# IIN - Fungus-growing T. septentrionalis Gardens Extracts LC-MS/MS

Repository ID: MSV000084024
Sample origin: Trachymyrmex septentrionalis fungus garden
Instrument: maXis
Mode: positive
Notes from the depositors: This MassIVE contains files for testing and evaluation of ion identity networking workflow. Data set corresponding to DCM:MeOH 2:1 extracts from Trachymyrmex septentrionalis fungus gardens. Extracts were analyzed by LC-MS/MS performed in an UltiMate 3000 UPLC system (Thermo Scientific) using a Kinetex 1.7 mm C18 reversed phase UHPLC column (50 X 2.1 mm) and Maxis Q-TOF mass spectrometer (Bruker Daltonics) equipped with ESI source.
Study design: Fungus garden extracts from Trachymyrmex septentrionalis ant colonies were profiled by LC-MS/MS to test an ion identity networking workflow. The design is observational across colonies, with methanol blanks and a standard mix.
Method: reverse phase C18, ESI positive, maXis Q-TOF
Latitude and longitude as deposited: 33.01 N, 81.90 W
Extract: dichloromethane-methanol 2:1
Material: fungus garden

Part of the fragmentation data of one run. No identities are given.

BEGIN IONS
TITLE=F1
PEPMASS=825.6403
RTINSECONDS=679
825.6403 100
823.5530 3
823.4783 3
823.3957 1
823.2000 2
822.7277 3
822.5132 2
822.2296 2
821.6636 2
821.5020 2
809.6238 3
805.5645 3
797.4807 3
786.9621 1
776.4468 1
751.0382 2
737.4943 1
725.4921 3
687.5199 3
672.5917 2
660.5195 2
643.4504 2
565.5243 3
470.1942 3
413.2008 3
395.1429 2
393.2076 2
300.0985 4
286.0471 2
283.2771 3
273.1573 3
226.1425 3
215.1411 2
137.1040 3
END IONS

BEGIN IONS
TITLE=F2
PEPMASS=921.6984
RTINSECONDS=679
921.7019 100
919.7457 2
915.5994 1
855.4366 2
854.6724 2
842.5771 2
841.9732 2
723.8661 2
708.4944 2
705.5085 1
661.7820 3
645.2354 2
639.4745 2
638.9652 2
591.4734 2
577.4250 1
549.1651 2
547.3976 1
385.3930 2
381.1516 3
310.2881 2
309.2743 6
285.0071 3
281.0549 2
266.9794 3
239.1186 2
187.1082 3
END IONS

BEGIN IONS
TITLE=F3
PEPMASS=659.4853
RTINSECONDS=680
657.5943 6
657.5146 6
657.1837 7
656.6079 8
655.9127 12
648.0946 8
615.4450 9
615.3910 6
593.6422 6
592.4952 39
591.4964 100
591.4411 5
534.4681 7
489.3824 7
489.3027 7
487.3184 6
470.1161 8
413.2226 5
403.2299 9
376.2482 9
363.1654 5
335.0285 6
313.2661 7
199.1460 5
195.0659 11
195.0480 8
161.1335 9
136.0649 15
109.1031 11
END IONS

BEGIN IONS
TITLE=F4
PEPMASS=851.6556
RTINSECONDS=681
851.6586 100
849.9473 1
849.7292 1
849.6440 4
849.5644 2
849.3322 2
848.6363 3
847.6343 5
846.6645 1
840.3543 2
800.5043 2
791.5654 1
783.4755 1
746.4594 2
737.5784 1
678.5345 2
670.3247 1
616.5494 1
615.3694 2
580.3500 2
538.4914 2
530.2570 1
505.3280 2
493.3532 2
456.0082 1
447.3271 1
443.7491 1
431.0968 2
421.1986 4
320.2445 2
310.2813 2
297.0838 3
285.2700 2
237.0832 1
206.1395 1
166.1010 3
END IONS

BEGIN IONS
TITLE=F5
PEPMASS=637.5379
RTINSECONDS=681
637.5308 100
635.6089 4
635.5620 6
635.5057 12
635.1425 13
634.6106 4
634.5422 10
632.4083 4
558.9706 6
547.4774 4
519.4633 7
496.3126 9
472.3103 14
427.0480 14
414.3289 7
411.3578 9
387.2327 8
352.3562 8
346.0325 9
325.1674 9
323.1158 13
283.2997 10
193.1208 14
174.0834 13
END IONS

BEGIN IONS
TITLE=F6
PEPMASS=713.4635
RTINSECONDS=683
713.4681 100
711.4432 9
710.5387 10
710.1744 8
696.4471 6
695.9582 6
692.6204 8
671.4488 7
670.3463 8
655.4484 12
654.5455 5
652.3242 8
649.1424 5
646.5229 9
644.5190 5
643.5645 8
643.5278 8
607.4437 6
597.5042 5
578.2817 7
569.4380 7
558.4371 9
543.4496 9
488.3242 6
468.2706 9
457.1100 6
444.4261 8
374.3820 6
279.1777 9
271.2261 7
221.1226 8
220.1913 8
217.0805 7
198.9897 7
179.1649 9
163.0320 7
END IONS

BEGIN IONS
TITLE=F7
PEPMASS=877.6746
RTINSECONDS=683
877.6729 100
875.8136 2
875.7227 4
875.1744 4
874.1110 5
872.6661 6
857.4687 3
839.5907 7
834.6425 3
831.6333 3
822.5729 5
816.5872 2
806.5022 3
787.6497 3
751.4795 3
740.3652 3
726.4974 5
726.1851 6
725.8504 7
725.4955 5
705.4928 5
610.9947 3
574.3271 5
530.4181 4
524.3569 8
439.1972 5
371.1854 3
328.0812 5
309.2825 7
217.1000 5
176.1515 5
161.0993 6
END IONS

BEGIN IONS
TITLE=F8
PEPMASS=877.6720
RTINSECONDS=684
877.6689 100
875.7202 2
875.6374 4
875.5522 2
874.6597 3
873.6846 2
873.2418 3
840.6022 2
839.5835 3
834.8875 2
818.6238 2
811.9906 4
808.4316 2
794.4535 2
764.3546 2
745.6057 2
725.4841 5
717.4858 2
632.6329 2
595.4004 3
589.3550 3
579.3367 3
559.5027 2
543.0962 2
524.0285 2
501.2436 2
316.1049 2
309.3767 3
271.1024 2
240.2425 2
237.1674 2
233.0246 4
207.0794 2
182.0109 3
181.1028 2
161.1337 3
END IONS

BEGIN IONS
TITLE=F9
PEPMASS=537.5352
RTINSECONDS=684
534.4574 4
497.2924 10
494.9951 7
457.9484 7
457.5093 5
452.4954 7
426.7914 11
381.8620 6
331.1846 7
319.1476 10
300.3072 11
299.3149 21
283.2797 54
282.2816 100
282.2447 10
282.1706 15
281.2855 7
153.9893 6
115.9619 12
END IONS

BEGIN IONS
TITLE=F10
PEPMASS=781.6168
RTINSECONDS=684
781.6087 100
780.0865 4
779.6642 3
779.5925 15
778.7070 3
778.5961 5
778.5147 4
778.4726 3
759.8582 5
743.4999 4
741.6056 3
739.4699 3
726.1603 11
725.5184 6
715.4946 3
713.4884 7
711.4155 4
680.4327 3
674.9141 3
646.9679 5
626.5135 3
625.4932 3
615.5482 4
469.3097 4
352.2393 4
326.2663 17
286.1440 4
284.9665 4
283.1550 4
271.1017 5
256.0325 5
200.1776 9
195.0038 8
161.0933 5
124.0876 5
111.0849 9
END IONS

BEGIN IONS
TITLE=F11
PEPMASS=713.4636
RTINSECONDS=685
713.4610 100
711.4504 9
711.4044 3
710.5579 4
710.5200 4
709.5900 4
661.4330 8
655.4134 3
645.5197 4
644.9370 4
573.4755 6
572.4515 4
568.9401 5
557.5063 5
545.3159 4
544.4741 3
537.4849 3
531.0867 5
497.2735 4
434.0720 4
419.2037 5
414.3782 4
399.3492 5
383.8115 3
379.1769 4
342.2221 6
333.2015 5
273.0045 4
272.2324 4
193.0436 4
163.0274 5
139.0797 4
137.9993 7
120.9715 8
117.0930 6
114.0543 5
END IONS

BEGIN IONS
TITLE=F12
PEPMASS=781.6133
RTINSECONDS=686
781.6220 100
779.5134 5
778.8430 5
778.6099 4
778.0432 4
760.5334 3
759.5123 3
756.0381 3
735.1811 4
725.8399 9
717.4733 4
714.6010 4
712.4447 3
705.4537 6
678.1431 4
645.3703 3
639.4270 4
519.3599 5
499.2178 3
496.3373 4
429.2311 5
419.0351 3
397.3437 4
375.2733 4
354.2678 4
300.0675 4
287.1026 6
285.0284 4
284.2693 9
283.2670 5
252.0352 4
241.1065 6
216.1876 5
195.0025 3
117.9565 7
111.1148 5
END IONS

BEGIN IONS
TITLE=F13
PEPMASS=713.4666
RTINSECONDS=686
713.4650 100
711.4357 7
711.3304 7
711.2800 3
710.5884 3
709.4584 3
695.4986 3
693.5406 4
677.5549 3
672.4624 5
664.5476 3
661.4220 7
644.5272 8
643.5284 8
595.4769 4
589.5471 4
587.5381 3
573.4911 6
538.3239 4
439.2339 3
412.2794 4
391.1942 3
373.1845 4
364.2622 3
312.2580 3
310.3051 4
298.2925 6
295.2021 4
285.2386 5
281.1802 3
271.1733 5
271.1057 3
196.0060 4
136.0846 5
97.0806 5
95.0864 6
END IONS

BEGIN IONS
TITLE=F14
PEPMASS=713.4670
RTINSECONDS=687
713.4629 100
711.7969 8
711.5892 6
711.4777 9
711.4158 5
710.1954 4
708.0361 3
703.3638 4
694.8726 5
692.6400 5
660.3849 6
645.5493 6
644.5361 12
643.5287 5
622.4920 4
573.4798 6
573.0002 6
567.5432 8
557.4662 6
538.3300 3
447.2781 7
441.3329 5
371.2446 4
345.3174 6
318.9999 5
290.1210 5
259.1197 4
244.0845 8
215.1279 6
212.0504 5
129.9945 4
120.9671 3
120.0942 9
END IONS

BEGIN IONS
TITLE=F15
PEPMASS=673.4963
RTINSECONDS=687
671.4893 5
670.6754 5
670.6201 8
652.5999 7
614.4767 6
609.5199 6
607.5130 10
606.5117 59
605.5117 100
588.5495 16
587.5448 34
586.0998 5
584.4770 7
564.4208 5
561.4197 4
535.4590 17
532.4299 5
517.6638 6
509.4398 8
503.4414 8
454.3105 5
421.3709 6
410.3450 9
386.3341 7
342.2428 7
337.1564 9
335.0999 6
313.2754 7
302.1839 6
278.1424 8
269.0793 6
246.1939 9
237.2311 7
167.9933 6
164.0085 11
95.0891 11
END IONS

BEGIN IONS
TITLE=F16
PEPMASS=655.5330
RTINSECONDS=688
653.5675 3
653.4324 3
653.3936 3
636.4306 3
622.0272 3
617.4616 2
589.5699 12
588.5465 38
588.5020 4
588.4613 3
587.5469 100
570.5334 3
566.5126 2
521.2546 2
373.1129 2
334.2508 3
327.4081 4
310.3192 4
299.3190 4
283.2906 3
218.2033 5
209.0889 3
190.1411 3
134.0054 5
132.0827 5
END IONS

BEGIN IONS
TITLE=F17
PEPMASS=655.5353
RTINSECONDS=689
622.0555 2
609.9650 3
590.5435 3
589.5569 11
588.5497 32
587.6540 4
587.5449 100
587.4872 3
535.0225 2
506.4347 2
301.2860 3
300.3142 3
283.2827 4
234.7697 3
229.0957 7
221.0375 3
184.8808 3
159.1145 5
118.9726 3
END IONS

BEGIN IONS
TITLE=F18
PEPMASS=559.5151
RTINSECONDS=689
559.5223 100
557.4872 7
556.4800 9
515.3254 7
488.7546 4
457.2685 8
421.2602 10
388.2458 6
383.9274 7
310.3165 8
282.2817 8
276.1643 8
119.9561 9
END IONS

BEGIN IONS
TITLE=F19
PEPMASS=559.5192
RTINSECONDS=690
559.5182 100
557.4716 6
557.4391 6
556.5408 5
556.4979 7
556.4429 3
544.4124 4
540.5737 7
514.4349 7
461.1906 4
459.3307 7
445.1860 6
437.2606 6
376.2081 4
329.3536 3
326.8346 4
309.3245 7
254.2469 6
221.0796 3
169.9853 6
167.9961 5
123.1171 5
END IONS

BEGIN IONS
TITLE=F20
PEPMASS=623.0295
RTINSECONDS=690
623.0323 69
620.3636 9
619.4521 8
558.0087 34
540.0036 100
539.9514 12
521.0179 10
477.9873 40
475.9817 16
455.9858 26
413.9697 16
395.4830 9
393.9737 9
387.2153 10
373.9644 12
371.9673 12
353.9511 11
351.0022 8
334.2755 8
333.9475 8
332.9413 8
299.3036 20
291.9420 8
290.9238 9
267.9812 8
265.9784 8
248.9238 14
229.9560 10
228.9661 8
227.9305 8
219.1053 8
201.9875 8
200.0551 9
186.9645 11
167.9441 9
166.9552 8
END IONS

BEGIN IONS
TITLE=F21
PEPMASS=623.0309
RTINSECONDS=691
623.0302 89
621.4152 11
619.4561 11
602.0461 7
574.6141 7
558.0132 19
541.9908 9
541.0129 8
540.0058 100
495.9867 8
477.9897 13
475.9933 30
455.9985 16
415.9838 19
413.9823 11
396.9638 8
393.9747 31
370.3047 7
352.9438 10
351.9631 13
349.9643 9
342.3318 10
332.9982 7
331.9538 10
329.9665 8
311.9465 8
291.9370 9
289.9322 7
287.9539 13
274.9227 11
271.9302 9
267.9372 8
246.9339 9
229.9250 8
215.0018 7
140.0736 8
END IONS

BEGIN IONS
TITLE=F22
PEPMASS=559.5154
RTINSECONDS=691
559.5186 100
557.3566 6
556.5066 4
556.4707 3
548.6246 3
524.4062 6
518.4252 5
515.3440 4
515.3114 5
503.3611 8
498.4327 3
478.4969 6
451.1920 22
445.2355 3
407.1975 7
332.2314 5
319.2028 8
310.3005 5
282.2866 13
END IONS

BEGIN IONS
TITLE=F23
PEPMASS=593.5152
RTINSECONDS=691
593.5129 100
591.5552 21
591.4610 3
591.3676 6
590.5599 52
589.5487 4
583.5284 5
569.0416 3
548.3064 6
482.2932 4
481.3077 5
403.2568 6
376.3250 11
325.1609 3
317.2912 4
311.3164 11
311.1534 6
310.3179 8
257.0826 6
198.0482 8
137.1359 7
END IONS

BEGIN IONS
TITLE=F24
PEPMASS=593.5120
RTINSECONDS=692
593.5146 100
591.5574 12
591.1714 7
590.5662 57
589.5573 21
588.5786 16
547.2788 11
545.5025 7
534.4704 6
496.2816 3
494.6807 4
453.2892 5
445.2466 5
388.3214 4
381.3462 6
364.3620 8
356.9905 9
336.3241 11
331.0795 8
310.3070 7
282.2867 22
255.0642 10
248.1543 11
239.0388 7
238.1542 7
230.0304 9
199.9641 6
173.1297 8
170.1573 12
147.0056 9
END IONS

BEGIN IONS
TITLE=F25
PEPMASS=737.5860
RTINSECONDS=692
737.5850 100
735.7966 4
735.4634 8
735.1315 4
734.8251 4
728.9957 4
719.7913 5
700.4524 5
692.4806 4
691.4766 17
690.4701 4
689.4625 7
632.4263 6
609.2861 4
593.3766 4
588.5484 17
587.5483 19
580.3423 4
565.3398 7
551.1711 4
538.9805 3
482.2423 5
478.3095 4
453.2198 4
443.2903 3
441.3274 4
440.2343 5
409.1726 3
372.3485 3
368.3558 5
327.0911 6
200.1152 4
198.9901 6
191.0313 6
175.1359 5
156.1374 5
END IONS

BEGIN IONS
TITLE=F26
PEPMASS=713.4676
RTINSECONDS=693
713.4647 100
711.4388 2
710.9699 1
710.4283 2
699.4844 3
662.1188 2
660.3469 2
656.5067 2
647.0401 2
643.5714 2
643.5211 3
628.5308 1
628.3439 2
597.5048 2
587.5462 3
587.1673 2
573.4658 1
552.5020 1
515.3535 2
511.0031 1
457.2509 1
438.1770 2
437.2042 1
401.0262 2
357.2210 2
327.1106 1
303.1306 2
301.0979 1
284.2660 2
275.2469 2
273.0959 2
251.1235 2
223.0664 2
206.0914 1
195.0993 2
177.1239 3
END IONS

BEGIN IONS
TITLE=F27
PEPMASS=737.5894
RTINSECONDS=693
737.5876 100
735.4639 22
735.1678 15
734.8336 17
701.5610 7
693.4758 10
692.5393 8
692.4929 13
691.4761 33
683.6268 7
641.3893 7
597.3861 9
587.5417 7
580.3734 12
579.3548 12
566.3372 9
565.3354 8
547.4759 8
504.9893 7
499.3597 6
453.2314 7
439.2215 9
438.2109 9
435.4608 7
389.2479 7
360.2838 7
327.0803 13
312.3034 7
309.2674 9
284.2703 11
255.2245 8
233.1729 6
193.1606 10
176.9840 7
174.0846 10
172.0342 8
END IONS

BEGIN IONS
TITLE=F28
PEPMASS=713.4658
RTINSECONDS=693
713.4701 100
711.5287 1
711.4623 2
710.5986 2
692.4843 3
691.5664 1
689.9054 2
671.0265 2
660.3251 1
656.5842 1
644.5319 1
643.5244 5
629.3657 1
623.4852 2
601.9600 1
591.5365 2
587.5433 2
570.4531 2
560.5341 1
521.4365 1
433.3888 1
423.1985 1
320.1764 2
307.1126 1
290.8218 2
288.1494 2
247.7300 2
204.1250 2
203.1720 1
195.0024 2
164.0135 1
147.0767 1
144.8697 1
142.9845 2
135.1159 3
135.0910 2
END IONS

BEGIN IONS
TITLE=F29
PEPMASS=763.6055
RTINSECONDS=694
763.6083 100
761.6216 12
761.5955 13
761.1815 8
745.1744 8
744.8589 6
731.5062 8
725.4987 4
699.4557 4
696.6124 5
693.4376 5
692.4664 5
679.9968 5
679.4477 7
590.5414 7
589.4858 7
587.5376 4
572.5179 6
559.5071 5
552.5038 4
494.3404 6
472.2794 8
455.3725 5
455.2917 4
448.1669 4
433.2498 4
395.2305 4
344.0427 4
324.1683 9
227.1204 4
213.1522 5
205.1842 8
202.0705 6
181.1152 4
149.1344 9
97.1023 7
END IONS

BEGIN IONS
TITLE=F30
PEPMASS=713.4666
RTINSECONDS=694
713.4683 100
711.4219 1
711.3889 1
710.6189 1
710.0345 1
644.5120 1
643.5677 2
643.5328 3
643.4698 2
623.4751 2
619.4184 1
604.5513 2
587.5156 1
560.5182 1
559.4517 1
552.4981 2
546.3564 1
457.1425 1
457.0114 1
405.1765 2
373.0801 1
343.0890 2
279.2029 1
227.1069 1
225.0979 1
218.0277 1
215.1725 2
198.9701 2
195.0003 1
190.1481 2
177.0741 2
167.0350 2
163.0288 1
145.1041 1
109.1033 2
107.0908 1
END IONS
